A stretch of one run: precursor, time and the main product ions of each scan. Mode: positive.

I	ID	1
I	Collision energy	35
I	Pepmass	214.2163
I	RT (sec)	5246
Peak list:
144.147 <100%>
88.048 <13%>
158.165 <7%>
172.124 <7%>

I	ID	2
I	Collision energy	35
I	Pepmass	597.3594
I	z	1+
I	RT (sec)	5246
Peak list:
462.264 <100%>
327.338 <94%>
529.332 <54%>
578.868 <34%>
415.439 <20%>
537.392 <14%>
337.348 <14%>
523.219 <13%>
489.081 <12%>
428.135 <11%>
295.167 <10%>
530.370 <10%>
579.659 <10%>
465.152 <9%>
309.323 <9%>
569.047 <9%>
453.273 <8%>
551.203 <8%>
461.282 <8%>
267.330 <7%>
307.164 <7%>
497.468 <7%>
371.185 <7%>
526.468 <6%>
405.310 <6%>
395.070 <6%>
466.116 <6%>
392.073 <5%>

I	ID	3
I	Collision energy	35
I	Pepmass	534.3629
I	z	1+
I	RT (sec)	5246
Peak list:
517.288 <100%>
477.416 <15%>
363.268 <11%>
263.284 <10%>
461.376 <10%>
419.141 <8%>
475.562 <8%>
496.451 <7%>
367.314 <7%>
519.418 <6%>
518.325 <6%>
433.190 <5%>
476.288 <4%>
255.297 <4%>
480.791 <4%>
441.310 <4%>
236.897 <4%>
287.033 <4%>
288.814 <4%>
345.304 <4%>
421.156 <3%>
184.041 <3%>
443.255 <3%>

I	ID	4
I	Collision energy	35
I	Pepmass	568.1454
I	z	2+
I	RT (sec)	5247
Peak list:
432.868 <100%>
399.150 <66%>
368.366 <52%>
533.867 <50%>
796.987 <41%>
365.068 <38%>
330.999 <37%>
433.499 <31%>
202.921 <26%>
796.115 <20%>
797.927 <15%>
271.058 <14%>
728.902 <9%>
331.710 <7%>
499.722 <7%>
398.425 <6%>
311.320 <4%>
364.380 <3%>
204.026 <3%>

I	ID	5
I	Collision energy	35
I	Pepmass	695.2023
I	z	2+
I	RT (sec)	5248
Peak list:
560.033 <100%>
525.905 <9%>
677.512 <5%>
676.653 <4%>
553.425 <3%>

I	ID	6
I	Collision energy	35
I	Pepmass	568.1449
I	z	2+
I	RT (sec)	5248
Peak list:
433.142 <100%>
399.100 <78%>
368.350 <37%>
533.734 <37%>
796.992 <33%>
364.875 <32%>
331.006 <25%>
203.078 <17%>
796.180 <14%>
534.535 <13%>
271.032 <13%>
331.734 <10%>
798.007 <10%>
728.869 <8%>
432.451 <7%>
365.599 <7%>
398.477 <5%>
311.351 <4%>
500.115 <4%>
499.379 <3%>

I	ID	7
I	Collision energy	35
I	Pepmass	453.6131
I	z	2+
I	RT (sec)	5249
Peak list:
412.042 <100%>
435.331 <12%>
432.473 <6%>
429.137 <6%>
430.014 <6%>
393.367 <4%>

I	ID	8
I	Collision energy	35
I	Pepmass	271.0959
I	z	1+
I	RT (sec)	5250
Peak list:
203.043 <100%>

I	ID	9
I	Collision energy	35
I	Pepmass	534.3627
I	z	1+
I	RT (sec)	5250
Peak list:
517.425 <100%>
477.348 <20%>
399.810 <19%>
516.539 <19%>
475.405 <14%>
321.387 <11%>
447.005 <10%>
461.442 <10%>
403.100 <10%>
473.439 <9%>
389.318 <8%>
332.651 <7%>
478.200 <7%>
287.237 <7%>
435.267 <6%>
491.346 <6%>
269.204 <5%>
237.213 <5%>
254.723 <5%>
519.530 <4%>
500.767 <4%>
295.268 <4%>
387.316 <4%>
505.445 <4%>
230.908 <4%>
476.242 <4%>
361.270 <3%>
518.349 <3%>

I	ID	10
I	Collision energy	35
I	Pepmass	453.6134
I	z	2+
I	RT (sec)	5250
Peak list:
412.032 <100%>
435.247 <13%>
429.802 <12%>
429.146 <9%>
395.244 <7%>
393.163 <5%>
436.459 <4%>
201.953 <3%>
351.106 <3%>
417.356 <3%>
379.367 <3%>

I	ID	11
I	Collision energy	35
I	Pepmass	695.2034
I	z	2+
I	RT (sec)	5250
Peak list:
560.102 <100%>
526.051 <5%>
676.624 <3%>

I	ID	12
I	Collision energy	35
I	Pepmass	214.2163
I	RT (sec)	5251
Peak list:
144.073 <100%>
88.035 <14%>
172.097 <6%>
158.119 <5%>
102.060 <3%>

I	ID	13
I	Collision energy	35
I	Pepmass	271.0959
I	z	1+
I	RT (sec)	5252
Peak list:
203.017 <100%>

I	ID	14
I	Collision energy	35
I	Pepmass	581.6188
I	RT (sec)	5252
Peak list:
563.239 <100%>
287.062 <55%>
564.032 <43%>
446.273 <35%>
417.290 <29%>
267.039 <28%>
337.207 <26%>
521.222 <25%>
483.207 <24%>
507.366 <23%>
447.503 <20%>
295.333 <19%>
552.830 <19%>
535.240 <19%>
463.255 <17%>
493.357 <16%>
323.155 <16%>
329.106 <15%>
398.330 <13%>
415.123 <13%>
468.555 <13%>
421.187 <12%>
510.392 <12%>
307.134 <11%>
551.390 <11%>
201.046 <11%>
372.116 <11%>
298.902 <10%>

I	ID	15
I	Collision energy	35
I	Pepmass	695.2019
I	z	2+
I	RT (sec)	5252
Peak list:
560.093 <100%>

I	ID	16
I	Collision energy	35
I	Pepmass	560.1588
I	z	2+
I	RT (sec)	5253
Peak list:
526.146 <100%>
425.153 <29%>
491.967 <26%>
390.950 <21%>
357.006 <17%>
525.454 <12%>
323.181 <12%>
781.045 <9%>
424.464 <6%>
458.039 <6%>
492.622 <6%>
541.338 <5%>
433.611 <4%>
542.356 <4%>
203.034 <4%>
271.083 <4%>

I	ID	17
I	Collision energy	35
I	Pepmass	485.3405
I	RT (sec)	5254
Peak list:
467.374 <100%>
457.407 <58%>
387.259 <44%>
429.346 <27%>
401.369 <25%>
343.410 <25%>
357.326 <24%>
257.103 <20%>
345.340 <20%>
259.176 <20%>
369.183 <17%>
386.352 <16%>
255.180 <16%>
285.257 <14%>
303.018 <14%>
355.220 <13%>
271.122 <13%>
329.135 <13%>
233.255 <13%>
275.262 <12%>
400.692 <12%>
283.226 <11%>
414.411 <11%>
315.090 <11%>
331.321 <11%>
399.457 <10%>
261.218 <10%>
287.252 <10%>

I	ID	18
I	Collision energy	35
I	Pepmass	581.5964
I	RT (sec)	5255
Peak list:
563.225 <100%>
411.118 <56%>
482.276 <44%>
545.189 <42%>
465.385 <34%>
538.655 <34%>
537.627 <29%>
236.972 <27%>
445.788 <25%>
325.216 <23%>
355.154 <23%>
483.427 <23%>
393.273 <22%>
451.550 <20%>
439.387 <19%>
389.197 <18%>
279.261 <18%>
287.177 <18%>
341.339 <18%>
379.283 <17%>
521.683 <17%>
495.417 <17%>
409.172 <16%>
550.841 <16%>
496.057 <16%>
221.221 <16%>
249.950 <15%>
335.387 <15%>

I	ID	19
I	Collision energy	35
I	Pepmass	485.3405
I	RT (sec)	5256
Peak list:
467.350 <100%>
457.412 <51%>
359.379 <33%>
343.342 <31%>
429.318 <25%>
357.342 <25%>
369.288 <24%>
387.279 <20%>
331.317 <18%>
257.186 <18%>
345.378 <14%>
373.335 <14%>
401.448 <14%>
229.029 <13%>
271.234 <12%>
283.132 <12%>
386.238 <12%>
216.965 <12%>
385.223 <11%>
243.155 <10%>
383.316 <10%>
325.183 <10%>
355.113 <10%>
456.759 <10%>
305.266 <10%>
388.401 <9%>
259.200 <9%>
428.516 <9%>

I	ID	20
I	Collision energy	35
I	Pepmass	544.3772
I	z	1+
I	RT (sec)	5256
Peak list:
526.372 <100%>
498.459 <21%>
485.357 <15%>
408.957 <13%>
416.335 <13%>
467.456 <11%>
516.372 <9%>
508.729 <8%>
380.169 <7%>
400.177 <6%>
341.168 <6%>
357.124 <6%>
488.527 <6%>
527.470 <6%>
470.444 <5%>
220.090 <5%>
499.331 <4%>
434.350 <4%>
378.428 <4%>
430.357 <4%>
284.310 <4%>
333.271 <4%>
418.432 <4%>
349.288 <3%>
402.345 <3%>
207.240 <3%>
403.317 <3%>
446.487 <3%>

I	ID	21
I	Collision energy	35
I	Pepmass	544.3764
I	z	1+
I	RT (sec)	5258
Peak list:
526.354 <100%>
416.328 <27%>
498.477 <21%>
485.283 <19%>
408.924 <16%>
527.506 <12%>
516.478 <12%>
375.112 <10%>
400.200 <9%>
356.398 <8%>
317.682 <8%>
467.156 <7%>
342.322 <7%>
503.455 <7%>
418.284 <7%>
398.362 <7%>
419.445 <6%>
461.345 <6%>
249.059 <6%>
390.289 <6%>
434.406 <5%>
443.440 <5%>
384.408 <5%>
509.445 <5%>
243.049 <5%>
517.416 <5%>
470.360 <4%>
372.164 <4%>

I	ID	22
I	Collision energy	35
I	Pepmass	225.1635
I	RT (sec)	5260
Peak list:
155.017 <100%>
169.104 <66%>
140.999 <52%>
183.039 <35%>
153.067 <28%>
129.087 <28%>
154.026 <25%>
197.115 <15%>
167.084 <15%>
168.069 <15%>
116.968 <15%>
143.059 <14%>
184.129 <12%>
182.181 <10%>
104.944 <9%>
131.015 <9%>
90.997 <8%>
145.043 <8%>
181.060 <8%>
196.181 <7%>
128.046 <6%>
115.032 <5%>
206.968 <5%>
157.159 <5%>
142.033 <5%>
159.044 <4%>
78.986 <4%>
195.205 <4%>

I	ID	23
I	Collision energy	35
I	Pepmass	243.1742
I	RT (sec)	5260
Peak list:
145.129 <100%>
159.096 <89%>
173.131 <54%>
222.197 <49%>
131.021 <47%>
90.970 <42%>
215.117 <41%>
80.939 <41%>
186.991 <29%>
116.976 <28%>
141.067 <27%>
225.225 <26%>
107.014 <21%>
78.949 <19%>
158.053 <18%>
104.988 <17%>
92.877 <17%>
177.033 <15%>
155.105 <14%>
169.088 <13%>
228.240 <12%>
132.999 <12%>
170.917 <12%>
227.041 <11%>
77.012 <11%>
108.997 <11%>
121.105 <10%>
119.025 <9%>

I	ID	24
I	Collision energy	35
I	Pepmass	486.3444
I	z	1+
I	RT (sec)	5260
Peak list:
468.503 <100%>
370.429 <42%>
388.478 <37%>
458.511 <36%>
360.293 <31%>
430.367 <31%>
343.267 <22%>
272.309 <20%>
316.283 <20%>
356.329 <18%>
387.732 <18%>
261.167 <17%>
467.863 <17%>
442.393 <16%>
366.424 <16%>
373.269 <15%>
444.359 <15%>
205.016 <15%>
229.128 <15%>
397.473 <14%>
261.945 <14%>
234.127 <14%>
317.379 <14%>
330.184 <13%>
374.270 <13%>
190.086 <13%>
440.475 <12%>
314.061 <12%>

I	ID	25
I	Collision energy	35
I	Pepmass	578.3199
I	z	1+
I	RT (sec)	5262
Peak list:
237.049 <100%>
265.002 <61%>
471.161 <44%>
176.928 <36%>
220.899 <30%>
309.027 <26%>
470.357 <25%>
281.039 <23%>
208.910 <21%>
252.979 <20%>
251.149 <17%>
468.721 <16%>
207.071 <14%>
165.027 <14%>
325.035 <12%>
560.247 <12%>
249.169 <9%>
353.026 <9%>
340.959 <9%>
278.996 <8%>
559.194 <8%>
350.788 <6%>
296.769 <5%>
191.153 <4%>
219.092 <4%>
542.859 <4%>
461.789 <4%>
295.032 <4%>

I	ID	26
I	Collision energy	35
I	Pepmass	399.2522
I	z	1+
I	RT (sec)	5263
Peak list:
381.261 <100%>
371.428 <20%>
300.253 <20%>
299.342 <17%>
269.175 <17%>
382.294 <17%>
231.125 <16%>
311.329 <15%>
397.459 <14%>
315.298 <13%>
270.099 <12%>
323.102 <12%>
279.069 <11%>
357.176 <11%>
281.285 <11%>
235.214 <10%>
219.063 <10%>
243.223 <10%>
365.193 <9%>
355.237 <9%>
372.348 <9%>
353.244 <8%>
325.061 <8%>
283.216 <8%>
245.125 <8%>
295.189 <7%>
301.156 <7%>
273.112 <6%>

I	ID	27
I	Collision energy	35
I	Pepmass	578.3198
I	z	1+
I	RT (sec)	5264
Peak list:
237.158 <100%>
265.043 <67%>
470.875 <62%>
177.072 <49%>
220.881 <37%>
468.905 <25%>
309.030 <24%>
280.912 <24%>
253.028 <22%>
251.044 <18%>
164.940 <17%>
324.954 <16%>
208.843 <13%>
353.048 <12%>
206.957 <11%>
560.295 <9%>
249.148 <8%>
278.942 <8%>
368.951 <8%>
469.902 <7%>
453.081 <7%>
263.053 <6%>
223.129 <5%>
428.914 <5%>
276.965 <4%>
350.830 <4%>
308.372 <4%>
219.049 <4%>

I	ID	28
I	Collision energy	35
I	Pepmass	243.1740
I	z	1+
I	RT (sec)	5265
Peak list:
159.062 <100%>
145.025 <83%>
130.968 <77%>
173.099 <61%>
80.877 <56%>
215.131 <42%>
106.991 <41%>
225.064 <41%>
116.968 <37%>
90.997 <37%>
154.995 <29%>
133.042 <28%>
78.988 <27%>
187.095 <26%>
141.048 <22%>
105.008 <19%>
169.146 <18%>
160.963 <18%>
129.050 <17%>
157.985 <16%>
92.997 <16%>
201.012 <15%>
183.145 <14%>
119.040 <13%>
126.894 <13%>
108.878 <12%>
120.966 <12%>
222.031 <11%>

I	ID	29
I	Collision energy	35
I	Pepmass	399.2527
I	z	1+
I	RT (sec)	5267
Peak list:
381.234 <100%>
300.074 <36%>
278.988 <31%>
363.363 <25%>
311.266 <23%>
253.168 <19%>
255.241 <18%>
313.186 <17%>
371.420 <15%>
275.265 <14%>
305.200 <14%>
239.138 <13%>
352.820 <12%>
314.835 <11%>
271.068 <11%>
246.212 <11%>
340.282 <11%>
365.436 <11%>
369.246 <11%>
341.295 <10%>
233.056 <9%>
251.183 <9%>
284.840 <9%>
195.111 <9%>
342.327 <8%>
382.421 <8%>
287.048 <8%>
197.194 <7%>

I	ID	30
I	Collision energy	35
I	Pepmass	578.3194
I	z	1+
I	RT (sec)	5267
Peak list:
341.321 <100%>
287.251 <65%>
410.183 <54%>
439.381 <37%>
482.258 <32%>
312.288 <31%>
392.317 <22%>
269.154 <21%>
239.207 <16%>
561.438 <14%>
464.074 <13%>
562.351 <10%>
238.167 <8%>
267.066 <8%>
237.190 <7%>
446.329 <7%>
220.909 <7%>
177.027 <7%>
265.958 <7%>
308.981 <6%>
472.918 <6%>
310.385 <6%>
327.242 <6%>
264.862 <6%>
472.015 <5%>
178.885 <5%>
208.989 <5%>
251.233 <5%>

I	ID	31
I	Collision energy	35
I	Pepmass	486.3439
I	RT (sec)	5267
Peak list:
468.418 <100%>
458.456 <51%>
358.207 <39%>
440.289 <36%>
388.314 <34%>
444.695 <29%>
450.418 <25%>
402.427 <23%>
370.397 <21%>
360.268 <20%>
345.387 <17%>
342.183 <17%>
260.151 <17%>
379.345 <16%>
374.400 <16%>
245.246 <16%>
257.167 <16%>
259.218 <15%>
362.119 <15%>
314.264 <14%>
332.182 <14%>
283.057 <14%>
443.495 <14%>
242.172 <14%>
344.388 <13%>
272.747 <13%>
357.324 <12%>
368.319 <12%>

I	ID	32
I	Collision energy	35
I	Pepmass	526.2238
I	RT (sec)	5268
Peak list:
508.377 <100%>
507.305 <47%>
412.429 <44%>
398.405 <41%>
184.181 <28%>
498.438 <28%>
372.313 <25%>
441.372 <24%>
467.172 <24%>
484.547 <20%>
451.989 <19%>
425.472 <18%>
328.320 <17%>
394.437 <14%>
511.561 <13%>
399.676 <13%>
271.233 <13%>
272.342 <12%>
337.700 <12%>
383.801 <11%>
247.927 <11%>
426.968 <11%>
456.466 <11%>
414.208 <11%>
440.207 <10%>
396.079 <10%>
463.533 <9%>
285.247 <9%>

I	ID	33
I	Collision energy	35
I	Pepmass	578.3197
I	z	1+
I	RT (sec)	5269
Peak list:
341.273 <100%>
410.235 <82%>
287.186 <79%>
439.216 <27%>
392.301 <26%>
482.106 <25%>
312.317 <25%>
269.203 <23%>
471.292 <22%>
239.058 <20%>
237.961 <17%>
562.007 <16%>
464.294 <16%>
237.082 <13%>
265.073 <11%>
472.254 <11%>
265.804 <10%>
209.038 <10%>
266.975 <9%>
473.031 <7%>
562.859 <7%>
282.268 <7%>
220.935 <7%>
178.994 <7%>
446.126 <6%>
221.917 <5%>
177.119 <5%>
253.055 <5%>

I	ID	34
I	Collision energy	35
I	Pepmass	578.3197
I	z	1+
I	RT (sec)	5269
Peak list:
237.012 <100%>
238.125 <98%>
471.118 <91%>
264.898 <90%>
220.932 <58%>
472.074 <57%>
470.272 <57%>
265.939 <56%>
177.098 <52%>
308.958 <43%>
309.900 <39%>
252.965 <33%>
221.948 <30%>
281.061 <28%>
324.983 <27%>
207.079 <27%>
165.052 <21%>
561.322 <21%>
178.032 <20%>
297.206 <19%>
209.027 <18%>
249.129 <17%>
519.297 <15%>
325.906 <15%>
527.283 <14%>
281.938 <14%>
254.207 <13%>
251.173 <13%>

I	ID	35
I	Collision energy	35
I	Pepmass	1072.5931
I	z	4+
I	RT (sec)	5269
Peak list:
908.707 <100%>
1234.960 <75%>
1292.634 <51%>
1259.894 <43%>
1293.260 <42%>
909.623 <39%>
1235.799 <24%>
778.643 <23%>
895.035 <14%>
409.575 <13%>
1215.957 <12%>
900.586 <12%>
1691.630 <12%>
1074.711 <11%>
1436.579 <10%>
1287.830 <10%>
1169.013 <9%>
1321.619 <9%>
1007.013 <8%>
1239.374 <8%>
845.427 <8%>
1538.086 <7%>
1109.089 <7%>
1497.425 <6%>
1170.590 <6%>
1025.225 <6%>
787.035 <6%>
1243.075 <6%>

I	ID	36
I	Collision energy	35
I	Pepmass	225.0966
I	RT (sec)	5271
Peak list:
155.064 <100%>
169.073 <62%>
140.989 <53%>
183.100 <41%>
154.012 <29%>
128.994 <24%>
152.966 <22%>
197.133 <16%>
168.138 <15%>
166.948 <14%>
117.068 <14%>
184.087 <14%>
105.029 <11%>
143.065 <11%>
207.059 <10%>
90.923 <10%>
181.084 <9%>
196.068 <9%>
182.038 <8%>
131.088 <8%>
145.176 <7%>
142.112 <6%>
195.176 <6%>
157.090 <5%>
159.175 <4%>
119.033 <4%>
114.994 <4%>

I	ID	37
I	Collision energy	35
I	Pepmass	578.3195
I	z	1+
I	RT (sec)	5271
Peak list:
237.066 <100%>
470.793 <95%>
238.193 <71%>
471.840 <71%>
177.051 <65%>
220.947 <61%>
264.975 <54%>
308.911 <42%>
265.987 <37%>
221.898 <35%>
469.422 <31%>
561.372 <30%>
281.022 <29%>
165.091 <29%>
253.204 <26%>
178.004 <23%>
310.071 <20%>
282.017 <20%>
209.136 <18%>
353.030 <17%>
251.093 <17%>
325.183 <17%>
453.073 <16%>
206.952 <15%>
278.916 <14%>
254.117 <14%>
547.554 <12%>
326.253 <11%>

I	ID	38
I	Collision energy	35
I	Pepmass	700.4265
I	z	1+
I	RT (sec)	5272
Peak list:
503.334 <100%>
632.150 <93%>
485.368 <90%>
379.132 <75%>
665.231 <46%>
586.383 <36%>
647.391 <33%>
521.242 <30%>
393.455 <26%>
505.316 <20%>
411.264 <19%>
682.409 <19%>
433.102 <19%>
646.566 <16%>
273.268 <15%>
377.208 <14%>
596.082 <14%>
681.515 <14%>
561.357 <14%>
526.334 <12%>
248.971 <12%>
651.589 <12%>
445.204 <11%>
594.919 <11%>
644.777 <10%>
587.472 <9%>
381.233 <9%>
446.324 <9%>

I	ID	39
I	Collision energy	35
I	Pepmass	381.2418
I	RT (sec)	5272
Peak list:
363.308 <100%>
211.161 <40%>
213.153 <39%>
281.091 <29%>
195.132 <28%>
321.262 <27%>
239.194 <25%>
305.365 <24%>
259.149 <24%>
323.351 <21%>
287.168 <20%>
209.060 <18%>
221.130 <18%>
298.137 <16%>
345.149 <16%>
279.199 <16%>
263.315 <15%>
261.172 <13%>
297.065 <12%>
185.023 <12%>
223.146 <12%>
249.146 <11%>
157.178 <10%>
353.330 <10%>
169.004 <9%>
339.252 <9%>
245.074 <9%>
207.077 <8%>

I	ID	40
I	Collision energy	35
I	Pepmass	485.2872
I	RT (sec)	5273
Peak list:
467.438 <100%>
457.270 <63%>
387.171 <54%>
359.180 <40%>
413.243 <38%>
425.451 <34%>
369.400 <30%>
301.296 <29%>
449.551 <27%>
343.204 <25%>
242.106 <23%>
271.301 <22%>
286.127 <22%>
341.352 <22%>
295.125 <21%>
399.145 <20%>
209.044 <20%>
427.480 <19%>
411.101 <19%>
325.292 <17%>
263.270 <17%>
345.219 <17%>
298.197 <16%>
319.252 <16%>
265.130 <15%>
255.197 <14%>
475.769 <14%>
357.253 <14%>

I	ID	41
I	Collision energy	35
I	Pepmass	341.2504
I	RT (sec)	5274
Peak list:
323.193 <100%>
181.048 <7%>
247.217 <5%>
223.164 <3%>
183.017 <3%>

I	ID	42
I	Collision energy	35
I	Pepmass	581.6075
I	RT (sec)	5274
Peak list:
342.353 <100%>
411.141 <60%>
288.195 <54%>
287.181 <42%>
341.157 <39%>
409.965 <36%>
440.287 <32%>
313.300 <30%>
483.315 <29%>
270.267 <24%>
311.964 <23%>
563.238 <21%>
269.273 <16%>
393.241 <14%>
473.932 <13%>
238.933 <13%>
447.346 <12%>
537.372 <10%>
523.394 <9%>
353.206 <9%>
392.321 <9%>
465.238 <8%>
521.461 <8%>
564.172 <7%>
223.181 <6%>
545.181 <6%>
500.307 <6%>
209.188 <6%>

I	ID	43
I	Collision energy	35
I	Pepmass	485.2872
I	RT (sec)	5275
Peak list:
467.183 <100%>
425.348 <54%>
457.384 <50%>
303.241 <40%>
207.190 <35%>
387.274 <32%>
429.430 <31%>
343.338 <29%>
449.453 <27%>
287.206 <22%>
373.335 <22%>
148.974 <21%>
393.291 <21%>
281.158 <20%>
443.336 <20%>
441.422 <19%>
323.062 <18%>
359.279 <17%>
427.316 <17%>
186.857 <17%>
385.700 <17%>
327.109 <16%>
347.219 <15%>
316.069 <15%>
381.359 <13%>
339.364 <13%>
451.238 <13%>
274.066 <13%>

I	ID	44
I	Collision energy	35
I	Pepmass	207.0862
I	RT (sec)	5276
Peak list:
189.062 <100%>
151.038 <96%>
176.086 <65%>
133.055 <49%>
145.042 <29%>
146.918 <27%>
129.024 <26%>
177.105 <23%>
192.137 <14%>
88.897 <13%>
175.105 <13%>
178.988 <10%>
110.930 <10%>
165.062 <6%>
160.885 <6%>
82.962 <5%>
149.141 <4%>

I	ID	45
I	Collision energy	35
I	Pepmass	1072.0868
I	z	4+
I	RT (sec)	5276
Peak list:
1234.950 <100%>
908.638 <59%>
1292.641 <41%>
909.508 <40%>
1321.273 <38%>
1259.298 <25%>
1287.150 <15%>
1734.978 <15%>
508.412 <15%>
844.433 <14%>
779.448 <14%>
1300.747 <13%>
1176.689 <11%>
1370.181 <11%>
409.376 <10%>
1019.734 <10%>
566.887 <10%>
651.457 <10%>
845.140 <10%>
1169.402 <9%>
1501.849 <9%>
1611.114 <8%>
1443.610 <8%>
1054.911 <8%>
1281.904 <8%>
1576.399 <8%>
843.049 <8%>
1107.280 <8%>

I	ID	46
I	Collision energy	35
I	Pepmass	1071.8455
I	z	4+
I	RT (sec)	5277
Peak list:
1235.017 <100%>
1236.062 <98%>
909.029 <64%>
1292.193 <62%>
844.148 <62%>
1259.687 <42%>
1321.184 <39%>
1367.915 <29%>
409.250 <26%>
899.828 <25%>
964.134 <23%>
1293.028 <23%>
1300.953 <23%>
1587.767 <22%>
828.799 <18%>
1266.167 <18%>
1254.853 <18%>
896.071 <17%>
401.593 <16%>
1210.508 <16%>
894.416 <15%>
859.795 <15%>
1502.011 <15%>
425.499 <14%>
508.198 <14%>
1055.661 <13%>
1226.094 <12%>
1046.429 <12%>

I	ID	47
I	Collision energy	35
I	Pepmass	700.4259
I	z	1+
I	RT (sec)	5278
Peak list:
503.512 <100%>
485.370 <47%>
647.299 <43%>
664.905 <32%>
632.227 <18%>
411.818 <17%>
665.534 <17%>
502.817 <16%>
447.491 <15%>
683.363 <14%>
681.675 <14%>
633.660 <12%>
521.269 <12%>
407.258 <12%>
375.449 <11%>
270.956 <11%>
542.675 <11%>
339.333 <10%>
215.190 <10%>
546.314 <10%>
633.042 <10%>
415.371 <10%>
454.294 <9%>
355.010 <8%>
614.024 <8%>
352.874 <8%>
321.265 <8%>
328.272 <8%>

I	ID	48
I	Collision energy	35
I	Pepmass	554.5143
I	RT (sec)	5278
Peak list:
536.455 <100%>
518.370 <8%>
280.352 <4%>

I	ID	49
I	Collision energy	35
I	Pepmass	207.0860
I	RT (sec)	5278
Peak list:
189.044 <100%>
151.014 <100%>
176.005 <71%>
133.065 <51%>
128.894 <39%>
145.084 <29%>
88.971 <22%>
147.039 <21%>
177.046 <19%>
192.077 <16%>
179.132 <15%>
111.041 <12%>
175.031 <12%>
68.972 <8%>
165.056 <6%>
162.909 <6%>
165.993 <6%>
122.994 <5%>
149.133 <5%>
161.154 <4%>
83.006 <3%>
109.136 <3%>
137.018 <3%>

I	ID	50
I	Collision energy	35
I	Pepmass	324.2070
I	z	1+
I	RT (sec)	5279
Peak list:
268.159 <100%>

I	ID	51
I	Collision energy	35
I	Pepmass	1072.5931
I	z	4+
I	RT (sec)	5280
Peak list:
1293.065 <100%>
1235.085 <77%>
908.646 <61%>
1259.969 <52%>
909.530 <44%>
844.864 <38%>
1322.045 <28%>
409.316 <28%>
1306.967 <27%>
1364.912 <26%>
1236.032 <25%>
1248.746 <24%>
1007.189 <24%>
964.315 <20%>
779.258 <15%>
895.021 <14%>
1301.195 <13%>
1211.396 <13%>
1446.031 <11%>
1107.460 <11%>
1321.218 <11%>
843.273 <11%>
1173.010 <10%>
424.335 <9%>
1201.575 <9%>
910.769 <8%>
1207.691 <8%>
1890.363 <8%>

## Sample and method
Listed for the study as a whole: Petroselinum crispum, blank sample
Acquired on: LTQ-FT (Thermo Fisher Scientific)
Run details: cultivar: Paramount; organism: Petroselinum crispum; treatment: greenhouse grown, 34S labeled; tissue: shoot
Study: LC-MS analysis of parsley
